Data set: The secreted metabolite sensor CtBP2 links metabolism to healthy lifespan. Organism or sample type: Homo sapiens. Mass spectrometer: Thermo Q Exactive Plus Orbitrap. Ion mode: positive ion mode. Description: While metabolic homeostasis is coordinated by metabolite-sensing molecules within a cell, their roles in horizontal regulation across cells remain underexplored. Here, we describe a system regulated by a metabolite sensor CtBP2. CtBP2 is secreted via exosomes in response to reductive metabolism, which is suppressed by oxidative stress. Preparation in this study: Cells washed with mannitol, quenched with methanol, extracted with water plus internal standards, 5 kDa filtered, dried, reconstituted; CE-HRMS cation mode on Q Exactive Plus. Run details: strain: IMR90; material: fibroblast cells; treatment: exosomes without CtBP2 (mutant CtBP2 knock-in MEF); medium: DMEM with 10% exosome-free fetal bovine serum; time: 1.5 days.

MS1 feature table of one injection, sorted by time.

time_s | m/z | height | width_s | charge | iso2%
741 | 132.958 | 4.7e4 | 9 | - | -
741 | 170.980 | 2.4e4 | 29 | - | -
741 | 113.060 | 1.3e4 | 5 | - | -
742 | 148.042 | 6.2e4 | 6 | 1 | 5
742 | 232.004 | 2.2e4 | 5 | - | -
742 | 425.044 | 1.5e4 | 6 | 1 | 6
742 | 141.091 | 1.4e4 | 8 | - | -
742 | 216.030 | 1.2e4 | 7 | - | -
743 | 409.070 | 2.5e4 | 5 | 1 | 12
743 | 169.086 | 1.3e4 | 18 | - | -
744 | 152.969 | 1.8e4 | 5 | - | -
745 | 141.091 | 1.3e4 | 4 | - | -
747 | 113.060 | 1.4e4 | 3 | - | -
747 | 87.080 | 4.0e4 | 66 | - | -
750 | 113.060 | 1.2e4 | 4 | - | -
752 | 132.958 | 3.1e4 | 3 | - | -
752 | 113.060 | 1.3e4 | 4 | - | -
753 | 141.091 | 1.5e4 | 11 | - | -
754 | 74.096 | 5.5e4 | 47 | - | -
755 | 132.958 | 3.2e4 | 5 | - | -
755 | 152.969 | 1.6e4 | 27 | - | -
755 | 533.155 | 1.2e4 | 6 | - | -
755 | 355.105 | 1.3e4 | 8 | - | -
756 | 482.197 | 2.5e4 | 7 | 1 | -
756 | 528.192 | 2.1e4 | 7 | 1 | -
757 | 513.708 | 1.1e5 | 7 | 2 | -
757 | 532.154 | 5.3e4 | 7 | 2 | -
757 | 424.168 | 2.5e4 | 6 | 2 | -
757 | 516.687 | 1.2e4 | 7 | - | -
758 | 246.152 | 1.4e4 | 6 | 1 | -
758 | 118.086 | 1.2e5 | 9 | - | -
758 | 524.173 | 3.2e4 | 3 | 2 | -
758 | 516.186 | 2.7e4 | 7 | 1 | -
760 | 132.958 | 3.0e4 | 4 | - | -
764 | 141.091 | 1.4e4 | 6 | - | -
765 | 74.096 | 5.0e4 | 4 | - | -
765 | 147.076 | 1.9e4 | 3 | - | -
765 | 116.070 | 1.7e4 | 2 | - | -
765 | 113.060 | 1.2e4 | 10 | - | -
765 | 163.976 | 1.3e4 | 30 | - | -
766 | 118.086 | 1.2e5 | 5 | - | -
767 | 132.958 | 3.5e4 | 2 | - | -
767 | 272.131 | 1.4e4 | 8 | 1 | -
768 | 74.096 | 5.6e4 | 30 | - | -
768 | 157.086 | 1.6e4 | 344 | - | -
769 | 69.113 | 4.6e4 | 4 | - | -
770 | 290.142 | 2.4e4 | 6 | 1 | -
771 | 113.060 | 1.3e4 | 9 | - | -
774 | 118.086 | 1.2e5 | 6 | - | -
774 | 164.984 | 7.1e4 | 12 | - | -
774 | 132.958 | 3.1e4 | 4 | - | -
774 | 184.995 | 2.4e4 | 9 | - | -
774 | 308.064 | 1.8e4 | 8 | - | -
775 | 205.987 | 1.2e4 | 25 | - | -
775 | 384.149 | 1.2e4 | 7 | - | -
775 | 167.013 | 3.6e4 | 179 | - | -
776 | 594.734 | 1.4e4 | 7 | 2 | -
777 | 586.221 | 7.4e4 | 8 | 2 | -
777 | 194.048 | 1.0e5 | 5 | 1 | 3
777 | 168.979 | 1.0e5 | 9 | 1 | 27
777 | 122.974 | 2.0e4 | 13 | - | -
777 | 152.969 | 1.9e4 | 8 | - | -
778 | 141.091 | 1.5e4 | 6 | - | -
780 | 176.037 | 1.7e4 | 10 | - | -
783 | 118.086 | 1.3e5 | 7 | - | -
783 | 470.143 | 1.1e5 | 8 | 1 | 5
784 | 84.960 | 4.0e4 | 353 | - | -
784 | 166.986 | 1.4e4 | 12 | - | -
784 | 152.969 | 1.3e4 | 3 | - | -
785 | 113.060 | 1.4e4 | 19 | - | -
786 | 168.979 | 1.2e5 | 11 | - | -
786 | 181.987 | 7.5e4 | 112 | - | -
786 | 132.958 | 3.3e4 | 9 | - | -
786 | 170.979 | 3.0e4 | 9 | - | -
786 | 182.995 | 3.0e4 | 4 | - | -
786 | 180.979 | 2.9e4 | 25 | - | -
786 | 191.972 | 2.4e4 | 30 | - | -
786 | 196.974 | 2.4e4 | 5 | - | -
786 | 152.969 | 1.9e4 | 10 | - | -
786 | 148.973 | 1.9e4 | 23 | - | -
786 | 163.976 | 1.4e4 | 14 | - | -
786 | 178.963 | 1.3e4 | 9 | - | -
786 | 196.003 | 1.3e4 | 112 | - | -
788 | 118.086 | 1.3e5 | 16 | - | -
792 | 169.086 | 1.2e4 | 19 | - | -
796 | 65.060 | 1.2e5 | 57 | - | -
796 | 331.204 | 1.4e4 | 7 | - | -
796 | 69.112 | 1.4e4 | 19 | - | -
797 | 132.958 | 4.5e4 | 2 | - | -
798 | 87.080 | 3.9e4 | 25 | - | -
798 | 141.091 | 1.5e4 | 3 | - | -
799 | 284.079 | 6.1e4 | 19 | - | -
800 | 113.060 | 1.3e4 | 9 | - | -
801 | 141.091 | 1.4e4 | 4 | - | -
806 | 74.096 | 5.0e4 | 12 | - | -
807 | 132.958 | 6.7e4 | 4 | - | -
807 | 152.969 | 2.0e4 | 3 | - | -
807 | 90.948 | 1.8e4 | 8 | - | -
807 | 106.964 | 1.4e4 | 5 | - | -
807 | 118.942 | 1.4e4 | 5 | - | -
807 | 136.953 | 3.4e4 | 9 | - | -
808 | 168.979 | 9.7e4 | 9 | 1 | 29
808 | 182.995 | 2.4e4 | 4 | - | -
808 | 196.974 | 2.0e4 | 5 | - | -
810 | 69.113 | 5.2e4 | 109 | - | -
810 | 113.060 | 1.3e4 | 6 | - | -
811 | 141.091 | 1.5e4 | 14 | - | -
811 | 168.979 | 8.8e4 | 4 | - | -
811 | 178.963 | 1.1e4 | 4 | - | -
812 | 132.958 | 4.7e4 | 2 | - | -
812 | 170.980 | 2.7e4 | 4 | - | -
812 | 182.958 | 1.6e4 | 4 | - | -
812 | 162.969 | 1.6e4 | 13 | - | -
812 | 172.975 | 1.1e4 | 4 | - | -
813 | 169.086 | 1.1e4 | 11 | - | -
814 | 623.032 | 1.2e5 | 344 | - | -
815 | 118.086 | 1.3e5 | 10 | - | -
815 | 69.113 | 5.3e4 | 22 | - | -
815 | 88.112 | 3.5e4 | 87 | - | -
816 | 113.060 | 1.2e4 | 4 | - | -
817 | 168.979 | 6.4e4 | 11 | 1 | -
817 | 166.986 | 1.2e4 | 18 | - | -
818 | 132.958 | 2.5e4 | 5 | - | -
818 | 141.091 | 1.4e4 | 3 | - | -
821 | 113.060 | 1.3e4 | 4 | - | -
823 | 132.958 | 3.2e4 | 7 | - | -
823 | 152.969 | 1.5e4 | 7 | - | -
824 | 141.091 | 1.6e4 | 5 | - | -
825 | 113.060 | 1.4e4 | 7 | - | -
825 | 118.086 | 1.3e5 | 7 | - | -
827 | 65.060 | 1.2e5 | 29 | - | -
828 | 167.013 | 3.6e4 | 33 | - | -
829 | 74.096 | 5.5e4 | 87 | - | -
829 | 169.086 | 1.2e4 | 8 | - | -
829 | 69.113 | 4.5e4 | 3 | - | -
829 | 141.091 | 1.5e4 | 15 | - | -
830 | 132.958 | 3.0e4 | 4 | - | -
831 | 152.969 | 1.6e4 | 13 | - | -
832 | 118.086 | 1.2e5 | 7 | - | -
833 | 113.060 | 1.3e4 | 4 | - | -
834 | 87.080 | 3.9e4 | 60 | - | -
835 | 137.029 | 1.4e4 | 12 | - | -
835 | 69.112 | 1.2e4 | 2 | - | -
836 | 659.984 | 1.1e5 | 8 | - | -
838 | 132.958 | 2.8e4 | 6 | - | -
839 | 644.010 | 1.3e4 | 89 | - | -
840 | 69.113 | 4.8e4 | 4 | - | -
841 | 132.958 | 3.1e4 | 5 | - | -
841 | 113.060 | 1.2e4 | 3 | - | -
843 | 660.988 | 1.4e4 | 4 | - | -
843 | 141.091 | 1.4e4 | 13 | - | -
844 | 65.060 | 1.1e5 | 7 | - | -
844 | 110.027 | 1.0e5 | 2 | - | -
844 | 73.065 | 5.1e4 | 161 | - | -
845 | 168.979 | 7.5e4 | 21 | - | -
845 | 152.969 | 1.7e4 | 8 | - | -
845 | 170.980 | 2.3e4 | 9 | - | -
846 | 118.086 | 1.3e5 | 11 | - | -
847 | 92.016 | 2.0e4 | 3 | - | -
848 | 113.059 | 1.2e4 | 9 | - | -
850 | 111.025 | 2.2e4 | 6 | - | -
850 | 249.155 | 1.9e4 | 12 | - | -
851 | 118.086 | 1.4e5 | 13 | - | -
851 | 219.047 | 1.0e5 | 7 | - | -
851 | 111.030 | 7.5e4 | 8 | - | -
851 | 122.096 | 1.8e4 | 483 | - | -
851 | 328.066 | 1.5e4 | 7 | - | -
852 | 92.016 | 4.9e4 | 7 | - | -
852 | 111.026 | 2.6e4 | 5 | - | -
853 | 731.048 | 2.1e4 | 8 | 1 | -
853 | 380.977 | 1.2e4 | 10 | - | -
854 | 489.997 | 1.4e4 | 9 | - | -
855 | 132.958 | 2.8e4 | 5 | 1 | -
856 | 141.091 | 1.4e4 | 2 | - | -
859 | 113.060 | 1.3e4 | 5 | - | -
860 | 132.958 | 3.2e4 | 5 | - | -
860 | 169.086 | 1.2e4 | 3 | 1 | -
861 | 126.022 | 2.7e4 | 91 | - | -
861 | 113.060 | 1.2e4 | 4 | - | -
862 | 182.995 | 2.7e4 | 8 | - | -
862 | 170.980 | 1.9e4 | 5 | - | -
862 | 152.969 | 1.2e4 | 9 | - | -
864 | 99.044 | 1.3e4 | 292 | - | -
866 | 132.958 | 3.0e4 | 7 | - | -
866 | 113.060 | 1.3e4 | 3 | - | -
868 | 141.091 | 1.7e4 | 9 | - | -
868 | 152.969 | 1.3e4 | 7 | - | -
870 | 167.013 | 3.3e4 | 38 | 1 | -
870 | 113.060 | 1.2e4 | 6 | - | -
871 | 132.958 | 3.0e4 | 5 | - | -
872 | 65.060 | 1.2e5 | 19 | - | -
872 | 87.080 | 3.7e4 | 12 | - | -
872 | 201.102 | 1.4e4 | 351 | - | -
872 | 118.086 | 1.2e5 | 3 | - | -
873 | 69.113 | 5.3e4 | 70 | - | -
875 | 88.112 | 3.3e4 | 62 | - | -
875 | 118.086 | 1.2e5 | 5 | - | -
875 | 169.086 | 1.2e4 | 3 | - | -
876 | 391.283 | 2.7e4 | 352 | - | -
876 | 218.138 | 1.8e4 | 342 | - | -
876 | 141.091 | 1.7e4 | 10 | - | -
876 | 83.085 | 1.4e4 | 266 | - | -
876 | 113.060 | 1.2e4 | 5 | - | -
877 | 624.033 | 2.0e4 | 343 | - | -
878 | 132.958 | 3.4e4 | 5 | - | -
879 | 152.969 | 1.5e4 | 4 | - | -
879 | 164.948 | 1.3e4 | 5 | - | -
879 | 87.080 | 3.7e4 | 13 | - | -
882 | 69.112 | 1.4e4 | 35 | - | -
883 | 201.112 | 1.9e4 | 427 | - | -
885 | 118.086 | 1.2e5 | 7 | - | -
885 | 113.060 | 1.3e4 | 11 | - | -
885 | 141.091 | 1.6e4 | 8 | - | -
888 | 118.086 | 1.2e5 | 2 | - | -
889 | 118.086 | 1.2e5 | 4 | - | -
889 | 152.969 | 1.2e4 | 9 | - | -
890 | 132.958 | 3.4e4 | 9 | - | -
891 | 163.976 | 1.1e4 | 31 | - | -
892 | 118.086 | 1.2e5 | 5 | - | -
893 | 113.060 | 1.2e4 | 6 | - | -
894 | 141.091 | 1.5e4 | 4 | - | -
894 | 213.026 | 1.2e4 | 9 | 2 | -
894 | 87.080 | 4.1e4 | 24 | - | -
896 | 205.143 | 1.6e4 | 430 | - | -
897 | 118.086 | 1.2e5 | 4 | - | -
897 | 148.060 | 3.6e4 | 2 | - | -
897 | 147.076 | 2.5e4 | 2 | - | -
897 | 116.070 | 2.4e4 | 2 | - | -
898 | 141.091 | 1.7e4 | 10 | - | -
899 | 132.958 | 4.3e4 | 4 | - | -
899 | 168.979 | 1.0e5 | 9 | 1 | -
900 | 113.060 | 1.3e4 | 9 | - | -
901 | 164.984 | 6.6e4 | 8 | 1 | 19
901 | 132.958 | 5.1e4 | 2 | - | -
901 | 170.979 | 3.0e4 | 9 | - | -
901 | 196.974 | 2.3e4 | 7 | - | -
901 | 152.969 | 2.3e4 | 5 | - | -
901 | 148.973 | 2.3e4 | 4 | - | -
901 | 122.974 | 2.2e4 | 9 | - | -
901 | 104.963 | 2.0e4 | 6 | - | -
901 | 164.948 | 1.9e4 | 6 | - | -
901 | 182.958 | 1.9e4 | 20 | - | -
901 | 90.948 | 1.7e4 | 6 | - | -
901 | 205.987 | 1.7e4 | 8 | - | -
901 | 163.976 | 1.4e4 | 19 | - | -
901 | 172.975 | 1.3e4 | 9 | - | -
902 | 69.113 | 5.1e4 | 7 | - | -
903 | 77.023 | 1.9e4 | 351 | - | -
904 | 167.013 | 3.8e4 | 31 | 1 | -
904 | 152.969 | 1.5e4 | 3 | - | -
906 | 168.979 | 6.9e4 | 8 | - | -
906 | 170.980 | 1.9e4 | 9 | - | -
910 | 118.086 | 1.2e5 | 5 | - | -
912 | 113.060 | 1.2e4 | 5 | - | -
912 | 65.060 | 1.2e5 | 51 | - | -
915 | 152.969 | 1.3e4 | 3 | - | -
916 | 69.113 | 5.2e4 | 15 | - | -
916 | 115.075 | 1.6e4 | 347 | - | -
916 | 113.060 | 1.2e4 | 4 | - | -
916 | 118.086 | 1.2e5 | 8 | - | -
917 | 644.010 | 1.5e4 | 114 | - | -
917 | 667.086 | 2.8e4 | 122 | - | -
918 | 69.112 | 1.4e4 | 6 | - | -
919 | 113.060 | 1.2e4 | 4 | - | -
920 | 132.958 | 2.9e4 | 5 | - | -
921 | 141.091 | 1.6e4 | 13 | - | -
924 | 118.086 | 1.2e5 | 5 | - | -
924 | 181.987 | 7.5e4 | 15 | - | -
925 | 132.958 | 2.6e4 | 4 | - | -
926 | 69.113 | 5.3e4 | 17 | - | -
927 | 113.060 | 1.2e4 | 6 | 1 | -
929 | 168.979 | 9.1e4 | 26 | - | -
929 | 170.980 | 2.5e4 | 15 | - | -
929 | 152.969 | 1.6e4 | 3 | - | -
929 | 118.086 | 1.3e5 | 8 | - | -
930 | 113.060 | 1.3e4 | 4 | - | -
933 | 88.112 | 3.3e4 | 35 | - | -
938 | 167.013 | 3.5e4 | 70 | - | -
939 | 69.113 | 5.2e4 | 12 | - | -
939 | 113.060 | 1.3e4 | 9 | - | -
940 | 164.984 | 4.7e4 | 6 | - | -
940 | 132.958 | 3.2e4 | 5 | - | -
940 | 152.969 | 1.5e4 | 8 | - | -
940 | 118.086 | 1.2e5 | 5 | - | -
940 | 130.050 | 1.4e4 | 74 | - | -
942 | 169.086 | 1.2e4 | 7 | - | -
943 | 269.088 | 6.9e4 | 9 | 1 | -
944 | 137.046 | 1.7e4 | 8 | - | -
945 | 153.041 | 2.0e4 | 8 | - | -
947 | 113.060 | 1.2e4 | 3 | - | -
949 | 118.086 | 1.3e5 | 6 | - | -
949 | 141.091 | 1.5e4 | 14 | - | -
949 | 113.060 | 1.1e4 | 3 | - | -
949 | 132.958 | 4.0e4 | 4 | - | -
949 | 162.969 | 1.3e4 | 13 | - | -
950 | 69.113 | 4.5e4 | 4 | - | -
951 | 168.979 | 7.0e4 | 10 | - | -
951 | 164.984 | 3.8e4 | 11 | - | -
951 | 152.969 | 1.3e4 | 6 | - | -
951 | 113.060 | 1.3e4 | 4 | - | -
952 | 118.086 | 1.2e5 | 3 | - | -
953 | 69.113 | 5.1e4 | 27 | - | -
953 | 169.086 | 1.3e4 | 8 | - | -
953 | 111.011 | 1.5e4 | 349 | - | -
956 | 87.080 | 3.9e4 | 150 | - | -
956 | 88.112 | 3.4e4 | 105 | - | -
957 | 142.026 | 1.1e5 | 2 | - | -
959 | 170.979 | 1.5e4 | 6 | - | -
960 | 132.958 | 2.6e4 | 6 | - | -
961 | 113.060 | 1.3e4 | 5 | - | -
964 | 283.045 | 4.3e4 | 7 | - | -
964 | 424.064 | 1.4e4 | 7 | - | -
964 | 137.029 | 1.2e4 | 19 | - | -
966 | 73.065 | 4.7e4 | 37 | 1 | -
966 | 118.086 | 1.4e5 | 8 | - | -
966 | 113.060 | 1.2e4 | 5 | - | -
968 | 152.969 | 1.2e4 | 10 | - | -
969 | 141.091 | 1.6e4 | 12 | - | -
970 | 132.958 | 2.7e4 | 6 | - | -
970 | 113.060 | 1.2e4 | 18 | - | -
972 | 249.155 | 2.0e4 | 4 | 1 | -
972 | 141.091 | 1.5e4 | 5 | - | -
973 | 132.958 | 2.6e4 | 4 | - | -
973 | 498.208 | 1.8e4 | 3 | - | -
975 | 184.069 | 4.3e4 | 4 | - | -
975 | 184.068 | 3.0e4 | 4 | - | -
975 | 576.661 | 2.1e4 | 5 | 1 | -
975 | 170.979 | 2.1e4 | 18 | - | -
975 | 301.152 | 1.4e4 | 16 | 1 | -
975 | 184.100 | 1.2e4 | 3 | - | -
977 | 184.080 | 1.8e4 | 10 | - | -
978 | 141.091 | 1.3e4 | 7 | - | -
978 | 522.173 | 1.6e4 | 8 | - | -
978 | 144.518 | 1.2e4 | 4 | - | -
979 | 206.055 | 1.0e5 | 11 | - | -
979 | 339.107 | 7.5e4 | 7 | 1 | -
979 | 733.270 | 4.5e4 | 8 | - | -
979 | 458.672 | 2.7e4 | 7 | - | -
979 | 61.132 | 1.5e4 | 8 | - | -
979 | 124.999 | 1.3e4 | 4 | - | -
979 | 86.096 | 1.3e4 | 3 | - | -
979 | 405.095 | 1.2e4 | 11 | - | -
979 | 132.958 | 3.2e4 | 6 | - | -
979 | 153.523 | 3.0e4 | 10 | - | -
979 | 286.597 | 1.7e4 | 9 | - | -
980 | 220.038 | 4.2e4 | 8 | - | -
980 | 138.529 | 2.7e4 | 6 | - | -
980 | 389.120 | 2.7e4 | 11 | 1 | -
980 | 672.249 | 1.7e4 | 5 | - | -
980 | 149.002 | 1.2e4 | 102 | - | -
981 | 641.738 | 2.8e4 | 7 | 1 | -
981 | 550.707 | 2.5e4 | 6 | - | -
981 | 178.566 | 2.4e4 | 8 | - | -
981 | 189.839 | 2.2e4 | 9 | - | -
981 | 302.565 | 5.0e4 | 9 | 2 | -
981 | 552.210 | 1.5e4 | 9 | - | -
981 | 294.579 | 1.3e4 | 9 | - | -
981 | 124.999 | 1.2e4 | 9 | - | -
981 | 507.124 | 1.2e4 | 12 | - | -
982 | 185.070 | 5.1e4 | 6 | 1 | -
982 | 222.029 | 4.2e4 | 12 | - | -
982 | 211.033 | 3.5e4 | 9 | - | -
982 | 484.217 | 3.5e4 | 11 | 1 | -
982 | 283.997 | 3.4e4 | 11 | - | -
982 | 394.098 | 3.3e4 | 8 | - | -
982 | 138.529 | 2.4e4 | 4 | - | -
982 | 178.564 | 1.9e4 | 5 | - | -
982 | 189.840 | 1.8e4 | 6 | - | -
982 | 152.969 | 1.6e4 | 16 | - | -
982 | 98.984 | 1.4e4 | 4 | - | -
982 | 302.008 | 1.4e4 | 9 | - | -
982 | 485.631 | 1.4e4 | 7 | 2 | -
982 | 163.976 | 1.3e4 | 31 | - | -
982 | 577.164 | 1.3e4 | 14 | 1 | -
982 | 184.155 | 1.2e4 | 6 | - | -
982 | 184.102 | 2.9e4 | 3 | - | -
982 | 184.045 | 2.8e4 | 4 | - | -
982 | 212.033 | 1.1e4 | 7 | - | -
984 | 184.078 | 5.9e4 | 5 | 1 | -
986 | 498.208 | 1.2e4 | 5 | 1 | -
988 | 170.057 | 5.0e4 | 9 | - | -
988 | 353.123 | 3.1e4 | 4 | 1 | -
988 | 315.142 | 2.9e4 | 3 | 1 | -
988 | 249.155 | 1.9e4 | 5 | - | -
989 | 118.086 | 1.3e5 | 9 | - | -
989 | 69.113 | 3.0e4 | 4 | - | -
990 | 141.091 | 1.4e4 | 12 | - | -
992 | 113.060 | 1.3e4 | 7 | - | -
992 | 132.958 | 2.6e4 | 4 | - | -
996 | 168.979 | 6.2e4 | 13 | - | -
996 | 74.096 | 5.4e4 | 76 | - | -
996 | 196.974 | 1.3e4 | 29 | - | -
998 | 132.958 | 3.5e4 | 7 | - | -
999 | 218.138 | 1.5e4 | 50 | - | -
999 | 141.091 | 1.5e4 | 5 | - | -
1000 | 69.113 | 4.4e4 | 4 | - | -
1000 | 113.060 | 1.3e4 | 5 | - | -
1003 | 164.984 | 4.1e4 | 15 | 1 | -
1004 | 118.086 | 1.3e5 | 3 | - | -
1004 | 182.995 | 1.6e4 | 22 | - | -
